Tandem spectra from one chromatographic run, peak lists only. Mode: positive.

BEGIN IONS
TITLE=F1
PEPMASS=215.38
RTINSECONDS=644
95.18 100
81.15 97
102.10 95
201.35 87
137.27 78
215.34 74
147.26 50
83.17 46
57.13 38
103.11 37
END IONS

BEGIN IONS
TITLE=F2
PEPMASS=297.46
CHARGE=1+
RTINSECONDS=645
187.30 100
219.35 73
111.15 68
215.32 61
247.38 55
129.18 52
115.19 47
233.35 42
169.27 41
205.33 38
END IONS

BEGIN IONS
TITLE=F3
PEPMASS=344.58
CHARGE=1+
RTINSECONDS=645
277.45 100
95.14 38
344.66 32
295.48 28
249.43 23
270.55 17
309.51 16
235.40 16
278.46 15
173.54 15
END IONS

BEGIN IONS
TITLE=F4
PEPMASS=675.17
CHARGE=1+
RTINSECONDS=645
117.21 100
175.31 63
233.41 33
173.55 29
675.18 29
115.19 18
658.13 17
272.56 17
291.50 12
173.54 11
END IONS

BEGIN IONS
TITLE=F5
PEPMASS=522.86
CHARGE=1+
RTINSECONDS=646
522.86 100
473.69 13
505.74 12
487.72 7
345.50 7
522.75 6
522.79 5
506.75 5
469.69 5
487.68 5
END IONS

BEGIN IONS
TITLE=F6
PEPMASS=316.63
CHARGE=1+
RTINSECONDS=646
316.63 100
106.19 21
88.16 10
70.13 4
71.16 3
85.19 2
298.61 1
316.68 1
END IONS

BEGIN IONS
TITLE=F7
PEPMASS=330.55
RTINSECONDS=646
263.43 100
281.45 66
235.40 29
149.21 23
151.26 18
111.19 17
330.63 15
245.40 15
109.21 15
313.49 15
END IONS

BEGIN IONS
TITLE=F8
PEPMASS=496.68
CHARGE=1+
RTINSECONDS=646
496.68 100
288.36 97
273.32 85
405.53 37
289.36 24
447.64 22
479.70 18
461.67 17
173.54 15
461.71 14
END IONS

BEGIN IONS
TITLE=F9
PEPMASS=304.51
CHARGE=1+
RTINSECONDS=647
241.38 100
255.41 37
153.28 31
223.35 25
205.33 23
177.30 14
242.39 6
187.30 6
97.16 6
125.18 5
END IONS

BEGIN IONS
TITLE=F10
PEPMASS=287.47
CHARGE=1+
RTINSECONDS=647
241.38 100
153.28 63
223.35 57
205.33 39
177.30 23
97.16 16
135.25 12
187.30 12
113.17 12
125.18 11
END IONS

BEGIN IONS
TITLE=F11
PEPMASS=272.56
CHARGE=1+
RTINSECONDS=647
272.56 100
62.12 19
57.13 15
71.16 8
237.42 5
240.41 4
272.53 4
85.19 4
272.59 3
191.30 3
END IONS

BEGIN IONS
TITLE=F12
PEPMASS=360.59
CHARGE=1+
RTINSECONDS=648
261.41 100
293.47 52
262.41 16
279.44 12
294.47 11
325.52 6
233.38 6
149.21 6
125.18 5
311.49 4
END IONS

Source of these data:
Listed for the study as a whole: Synechococcus, environmental samples
Mass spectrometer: Orbitrap ID-X
Extract: PPL solid-phase extraction
Material: marine dissolved organic matter
Method: Orbitrap ID-X, positive mode, MS2
Study: DOM Interlab-LCMS 2021 - lab13
